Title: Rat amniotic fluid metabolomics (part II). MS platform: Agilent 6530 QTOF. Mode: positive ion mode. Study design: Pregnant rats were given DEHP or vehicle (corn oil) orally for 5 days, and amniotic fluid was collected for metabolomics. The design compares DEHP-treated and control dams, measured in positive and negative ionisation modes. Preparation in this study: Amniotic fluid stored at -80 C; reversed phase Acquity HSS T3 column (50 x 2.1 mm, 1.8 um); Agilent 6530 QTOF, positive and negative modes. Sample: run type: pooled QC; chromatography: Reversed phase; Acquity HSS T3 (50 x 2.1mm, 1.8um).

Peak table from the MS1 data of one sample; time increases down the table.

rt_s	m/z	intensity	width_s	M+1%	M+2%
1590	712.764	1.0e4	7	33	-
1590	669.769	6.5e3	4	-	-
1590	703.754	4.6e3	9	-	-
1590	821.893	2.7e3	3	-	-
1592	101.965	8.7e3	135	-	-
1592	144.979	3.9e3	2	-	-
1592	791.619	2.4e3	8	58	-
1592	922.748	2.3e3	3	-	-
1592	214.985	2.0e3	9	-	-
1592	670.593	2.0e3	3	-	-
1592	191.021	1.9e3	25	-	-
1592	903.742	4.8e3	21	-	-
1593	640.590	2.0e3	5	-	-
1593	178.949	2.3e3	26	-	-
1593	305.019	2.0e3	3	-	-
1594	703.568	4.4e3	11	55	-
1594	117.956	2.0e3	4	-	-
1594	904.745	3.6e3	19	-	-
1594	317.241	3.0e3	7	40	-
1594	170.989	1.9e3	4	-	-
1595	127.964	7.9e3	7	-	-
1595	173.962	4.3e3	135	-	-
1595	188.977	4.0e3	19	-	-
1595	295.192	2.9e3	12	-	-
1595	855.741	2.8e3	21	-	-
1595	158.996	2.4e3	13	-	-
1595	941.723	5.0e3	19	67	-
1595	185.990	4.2e3	40	-	-
1595	146.956	2.0e3	5	-	-
1596	667.529	6.2e3	12	-	-
1596	370.357	2.1e3	6	-	-
1596	155.003	4.7e3	135	-	-
1597	174.957	1.1e4	135	-	-
1597	176.953	7.5e3	135	-	-
1597	695.576	8.5e3	26	52	-
1597	169.985	6.2e3	78	-	-
1597	967.737	4.1e3	84	70	-
1597	905.752	3.8e3	27	-	-
1597	272.947	3.5e3	21	-	-
1597	143.028	2.7e3	3	-	-
1597	170.991	2.0e3	9	-	-
1598	138.972	4.1e3	135	-	-
1599	159.983	3.9e3	135	-	-
1599	697.588	2.7e3	23	43	-
1599	270.936	2.3e3	10	-	-
1600	737.578	3.8e3	28	-	-
1600	144.977	3.9e3	6	-	-
1600	669.552	1.9e3	6	-	-
1601	691.532	2.7e3	8	54	-
1601	178.953	2.0e3	7	-	-
1602	144.980	3.9e3	11	-	-
1603	182.971	3.4e3	13	-	-
1603	933.720	2.5e3	24	-	-
1603	672.580	3.2e3	55	-	-
1603	100.962	1.9e3	32	-	-
1605	147.956	3.6e3	49	-	-
1605	909.728	2.7e3	33	-	-
1605	295.196	2.4e3	4	-	-
1605	727.550	2.1e3	43	-	-
1605	128.983	2.1e3	7	-	-
1606	900.715	2.1e3	60	-	-
1606	155.129	2.2e3	9	-	-
1607	127.981	6.0e3	6	-	-
1607	917.721	1.1e4	54	65	-
1607	127.957	8.6e3	7	-	-
1607	270.935	2.8e3	34	-	-
1607	92.967	2.6e3	135	-	-
1607	295.194	2.2e3	8	-	-
1608	950.731	2.5e3	61	-	-
1608	167.064	5.0e3	19	-	-
1608	185.111	4.6e3	35	-	-
1608	359.193	2.0e3	4	-	-
1611	117.957	2.4e3	29	-	-
1611	210.008	2.0e3	23	-	-
1612	671.576	5.4e3	55	-	-
1612	763.177	3.2e3	7	-	-
1612	187.984	3.1e3	135	-	-
1612	330.251	2.6e3	7	54	-
1612	336.224	2.1e3	23	-	-
1612	139.987	3.7e3	135	-	-
1612	764.178	2.7e3	7	-	-
1612	765.175	2.2e3	8	50	-
1613	693.548	4.0e3	11	55	-
1613	128.978	1.9e3	10	-	-
1613	734.645	5.2e3	35	-	-
1613	167.067	4.9e3	6	-	-
1613	789.684	3.4e3	8	63	-
1613	359.191	2.5e3	35	34	-
1613	342.251	2.0e3	7	54	-
1614	135.927	5.0e3	135	-	-
1614	144.979	3.9e3	25	-	-
1615	690.590	2.2e3	9	-	-
1615	127.980	5.3e3	6	-	-
1617	211.933	5.1e3	135	25	-
1617	359.188	2.4e3	5	-	-
1617	367.335	3.6e3	26	-	-
1617	309.208	2.6e3	39	-	-
1618	133.930	7.1e3	135	-	-
1618	305.016	2.3e3	4	-	-
1618	721.618	2.0e3	26	-	-
1620	696.604	3.2e3	13	-	-
1620	749.559	2.0e3	10	-	-
1621	229.942	2.6e3	45	-	-
1621	710.645	5.2e3	21	-	-
1621	720.629	2.8e3	27	-	-
1621	911.731	2.4e3	38	-	-
1621	295.195	2.2e3	8	-	-
1622	801.685	8.0e3	9	48	19
1622	158.998	2.4e3	6	-	-
1622	742.603	2.3e3	24	-	-
1622	689.576	1.0e4	21	-	-
1622	146.956	2.1e3	14	-	-
1623	420.319	4.2e3	9	59	-
1623	427.328	3.6e3	9	62	-
1623	305.002	2.2e3	4	-	-
1624	815.700	6.5e3	8	53	18
1624	690.583	2.3e3	14	-	-
1624	127.980	6.1e3	11	-	-
1624	188.977	4.1e3	90	-	-
1624	899.710	2.9e3	64	-	-
1625	305.019	2.3e3	5	-	-
1626	943.737	1.0e4	135	62	-
1629	64.016	2.8e3	135	-	-
1629	178.950	2.3e3	23	-	-
1629	170.991	1.9e3	7	-	-
1631	272.946	3.3e3	92	-	-
1632	694.562	2.1e3	28	-	-
1633	425.826	2.3e3	7	75	-
1634	147.952	3.0e3	4	-	-
1635	949.726	3.7e3	61	-	-
1635	270.937	2.4e3	3	-	-
1636	158.013	4.6e3	135	-	-
1636	127.957	8.2e3	16	-	-
1637	127.983	5.1e3	3	-	-
1639	112.006	2.3e3	174	-	-
1639	156.986	3.5e3	135	-	-
1640	644.595	1.1e4	7	49	15
1641	98.962	3.8e3	135	-	-
1642	309.209	2.9e3	37	-	-
1643	915.705	4.2e3	38	65	-
1643	168.016	2.0e3	50	-	-
1644	143.028	3.1e3	22	-	-
1644	270.934	2.6e3	8	-	-
1644	214.984	2.2e3	52	-	-
1645	144.977	3.6e3	10	-	-
1645	304.261	2.3e3	56	-	-
1645	169.078	2.2e3	5	-	-
1646	696.582	3.2e3	18	-	-
1646	295.196	2.9e3	13	-	-
1647	142.991	7.5e3	135	-	-
1647	697.591	5.4e3	31	-	-
1647	182.971	3.6e3	25	-	-
1647	147.952	3.1e3	6	-	-
1647	304.260	2.3e3	9	-	-
1647	929.754	2.3e3	60	67	-
1647	721.595	3.0e3	41	-	-
1647	128.980	2.4e3	8	-	-
1647	117.958	2.3e3	6	-	-
1647	719.562	2.2e3	8	-	-
1648	178.950	2.3e3	32	-	-
1649	955.768	1.9e3	35	63	34
1649	147.956	3.7e3	23	-	-
1649	157.083	2.1e3	29	-	-
1650	127.956	8.3e3	40	-	-
1651	870.724	2.2e3	37	45	-
1651	127.983	5.6e3	7	-	-
1651	185.111	4.3e3	25	-	-
1651	343.793	2.9e3	7	60	-
1651	144.065	2.6e3	17	-	-
1652	696.592	2.7e3	3	-	-
1653	648.628	2.9e3	7	51	-
1653	229.943	2.8e3	25	-	-
1653	136.063	2.1e3	72	-	-
1654	869.720	4.0e3	33	-	-
1654	669.548	4.0e3	10	-	-
1655	167.065	5.5e3	50	-	-
1655	323.228	2.2e3	27	-	-
1657	128.983	2.3e3	8	-	-
1657	270.934	2.2e3	19	-	-
1657	185.113	4.0e3	10	-	-
1657	88.953	3.6e3	135	-	-
1658	336.223	2.7e3	115	-	-
1658	685.556	2.0e3	11	56	-
1659	370.356	4.2e3	19	-	-
1659	712.586	2.5e3	3	-	-
1660	146.957	2.3e3	63	-	-
1660	335.193	2.9e3	12	-	-
1660	696.607	2.8e3	6	-	-
1661	141.962	7.6e3	135	-	-
1661	305.018	2.2e3	5	-	-
1661	128.983	2.1e3	7	-	-
1661	749.576	2.0e3	10	-	-
1662	229.945	2.3e3	3	-	-
1662	703.551	2.6e3	22	-	-
1663	185.109	4.0e3	5	-	-
1663	703.556	3.2e3	8	-	-
1663	376.216	1.9e3	14	-	-
1663	214.918	6.0e3	135	-	-
1664	367.334	2.5e3	13	-	-
1665	696.619	3.8e3	10	-	-
1666	142.031	2.1e3	9	-	-
1666	619.529	9.4e3	7	41	-
1666	167.064	4.8e3	8	-	-
1667	710.645	8.0e3	15	-	-
1667	711.634	5.3e3	8	-	-
1667	469.307	2.1e3	10	61	-
1667	185.112	4.4e3	37	-	-
1668	837.683	6.9e3	9	57	21
1668	182.973	3.2e3	31	-	-
1668	935.730	2.0e3	34	60	-
1670	144.065	2.5e3	6	-	-
1671	117.957	2.7e3	35	-	-
1671	305.018	2.3e3	8	-	-
1671	147.980	2.2e3	3	-	-
1672	671.596	3.5e3	8	44	-
1672	696.608	2.7e3	3	-	-
1673	670.607	4.8e3	9	-	-
1673	158.998	2.4e3	7	-	-
1673	270.933	2.3e3	11	-	-
1673	918.733	2.2e3	17	-	-
1673	128.983	2.1e3	8	-	-
1673	865.690	2.3e3	47	64	38
1675	749.610	2.3e3	8	-	-
1675	171.100	1.9e3	29	-	-
1676	669.550	2.7e3	10	-	-
1676	646.612	2.0e3	8	-	-
1678	169.985	5.4e3	59	-	-
1678	158.995	2.6e3	19	-	-
1680	702.555	2.4e3	25	-	-
1680	899.717	2.2e3	42	-	-
1681	696.598	2.6e3	11	-	-
1682	270.936	2.1e3	10	-	-
1683	697.593	5.8e3	67	-	-
1683	701.551	4.7e3	25	-	-
1683	147.955	3.2e3	8	-	-
1683	182.973	3.1e3	11	-	-
1683	143.030	2.8e3	6	-	-
1683	144.979	4.1e3	90	-	-
1683	902.730	3.2e3	60	-	-
1683	144.065	2.7e3	12	-	-
1683	969.750	2.4e3	106	76	-
1684	229.943	2.8e3	29	-	-
1684	698.596	2.8e3	98	45	-
1686	901.726	4.8e3	63	-	-
1686	898.744	2.2e3	53	-	-
1687	295.195	2.9e3	38	-	-
1687	689.593	2.7e3	3	-	-
1687	146.957	2.2e3	15	-	-
1689	739.601	2.0e3	29	53	-
1689	689.581	2.4e3	14	-	-
1689	128.980	2.0e3	8	-	-
1690	672.618	3.7e3	8	50	-
1690	147.959	2.9e3	4	-	-
1690	290.933	1.9e3	24	-	-
1690	127.956	7.8e3	19	-	-
1690	127.980	5.8e3	19	-	-
1690	309.207	2.4e3	3	-	-
1691	897.743	7.3e3	49	-	-
1691	695.572	6.9e3	35	50	-
1691	295.197	2.6e3	3	-	-
1692	658.613	3.8e3	9	48	19
1692	158.997	2.6e3	8	-	-
1692	147.954	3.0e3	8	-	-
1693	945.744	4.2e3	6	-	-
1693	117.956	2.5e3	6	-	-
1695	945.748	4.6e3	92	-	-
1695	323.226	2.3e3	14	-	-
1696	182.970	3.1e3	9	-	-
1696	309.210	2.6e3	5	-	-
1697	167.065	5.6e3	56	-	-
1697	229.944	2.6e3	4	-	-
1698	767.616	4.3e3	57	-	-
1698	603.532	3.7e3	8	39	16
1698	157.083	2.1e3	41	-	-
1699	152.947	3.5e3	135	-	-
1699	144.066	2.4e3	3	-	-
1700	295.192	3.0e3	3	-	-
1701	185.990	3.7e3	93	-	-
1701	768.621	2.4e3	53	37	-
1701	146.957	2.0e3	17	-	-
1702	85.963	2.5e3	135	-	-
1702	309.209	2.7e3	8	-	-
1703	925.728	4.8e3	45	-	-
1703	185.110	4.2e3	10	-	-
1703	182.972	3.1e3	26	-	-
1703	946.754	2.6e3	44	-	-
1703	927.740	2.5e3	49	-	-
1704	272.946	3.0e3	24	-	-
1704	136.063	2.2e3	59	-	-
1704	92.474	4.2e3	135	-	-
1705	155.128	2.2e3	121	-	-
1705	158.995	2.5e3	9	-	-
1706	926.731	3.2e3	47	-	-
1706	229.942	2.6e3	12	-	-
1706	360.324	4.1e3	105	-	-
1707	74.097	3.4e3	135	-	-
1707	295.195	2.7e3	8	-	-
1708	393.298	2.1e3	85	-	-
1709	671.575	2.7e3	50	-	-
1710	295.198	2.8e3	4	-	-
1710	178.950	2.2e3	44	-	-
1710	750.626	2.0e3	36	-	-
1711	128.983	2.4e3	17	-	-
1712	188.977	3.6e3	19	-	-
1712	147.952	3.3e3	9	-	-
1712	229.945	2.6e3	3	-	-
1713	185.111	4.3e3	13	-	-
1713	309.212	2.3e3	7	-	-
1713	880.746	3.8e3	43	-	-
1714	127.956	7.2e3	15	-	-
1715	147.958	2.9e3	4	-	-
1716	875.711	2.8e3	39	-	-
1717	191.023	2.0e3	9	-	-
1717	168.016	1.9e3	28	-	-
1718	747.607	3.8e3	50	-	-
1718	229.943	2.7e3	14	-	-
1718	112.007	2.2e3	80	-	-
1719	144.976	3.5e3	4	-	-
1719	721.589	7.2e3	48	46	20
1719	295.195	3.1e3	15	-	-
1719	144.065	2.3e3	12	-	-
1720	694.564	3.2e3	27	-	-
1720	304.262	2.9e3	56	-	-
1720	147.952	2.9e3	4	-	-
1720	158.996	2.6e3	14	-	-
1720	323.225	2.1e3	6	-	-
1720	127.967	7.1e3	6	-	-
1720	188.918	6.6e3	135	-	-
1722	748.614	2.0e3	9	-	-
1722	720.579	8.0e3	25	-	-
1722	748.610	2.4e3	49	-	-
1722	323.231	2.0e3	4	-	-
1722	881.751	2.0e3	51	-	-
1723	713.585	2.3e3	9	-	-
1724	854.729	2.5e3	23	-	-
1724	143.029	3.1e3	30	-	-
1724	877.725	3.0e3	28	60	-
1724	309.209	2.6e3	12	-	-
1725	895.986	7.1e3	7	62	-
1725	944.003	7.0e3	51	-	-
1725	880.987	3.5e3	48	-	-
1725	695.751	3.3e3	44	-	-
1725	903.991	2.2e3	73	-	-
1725	928.004	1.9e3	13	-	-
1726	818.618	4.7e3	9	-	-
1726	767.821	2.9e3	14	-	-
1726	748.806	2.2e3	70	-	-
1727	127.957	7.8e3	16	-	-
1727	176.966	7.3e3	73	-	-
1727	147.957	2.8e3	5	-	-
1727	875.953	2.5e3	17	-	-
1727	926.990	2.0e3	20	-	-
1727	750.819	2.0e3	27	-	-
1728	174.970	1.0e4	73	-	-
1728	879.983	6.1e3	49	-	-
1728	945.008	4.8e3	53	-	-
1728	143.033	2.8e3	5	-	-
1728	295.244	2.8e3	7	-	-
1728	336.284	2.8e3	10	-	-
1728	142.995	6.5e3	73	-	-
1728	186.006	3.8e3	73	-	-
1729	722.779	3.3e3	51	41	-
1729	309.260	2.8e3	22	-	-
1729	92.962	2.0e3	47	-	-
1730	85.956	2.3e3	73	-	-
1731	143.036	2.9e3	16	-	-
1731	336.280	2.6e3	6	-	-
1731	927.996	2.0e3	14	-	-
1731	698.773	2.3e3	35	-	-
1732	159.007	2.2e3	3	-	-
1732	817.834	9.0e3	22	63	24
1732	272.986	2.8e3	14	-	-
1732	159.004	2.7e3	18	-	-
1733	323.283	2.0e3	16	-	-
1733	924.000	3.9e3	9	-	-
1734	101.961	6.8e3	73	-	-
1735	127.981	5.1e3	6	-	-
1735	694.740	3.3e3	45	-	-
1735	74.088	2.8e3	73	-	-
1735	144.070	2.4e3	18	-	-
1736	128.981	2.1e3	28	-	-
1736	215.008	1.9e3	28	-	-
1737	721.774	6.9e3	54	-	-
1737	155.011	4.4e3	73	-	-
1737	188.993	3.7e3	35	-	-
1737	147.959	3.3e3	7	-	-
1737	64.006	2.7e3	73	-	-
1737	295.242	3.0e3	25	-	-
1737	924.993	2.1e3	12	-	-
1737	191.039	2.1e3	24	-	-
1738	182.988	2.9e3	23	-	-
1739	117.956	2.6e3	58	-	-
1739	128.985	2.0e3	6	-	-
1739	920.997	3.9e3	73	-	-
1739	152.955	3.7e3	73	-	-
1739	229.972	2.9e3	23	-	-
1739	146.963	2.1e3	33	-	-
1740	147.963	2.9e3	8	-	-
1740	157.094	2.2e3	6	-	-
1741	919.993	6.3e3	73	-	-
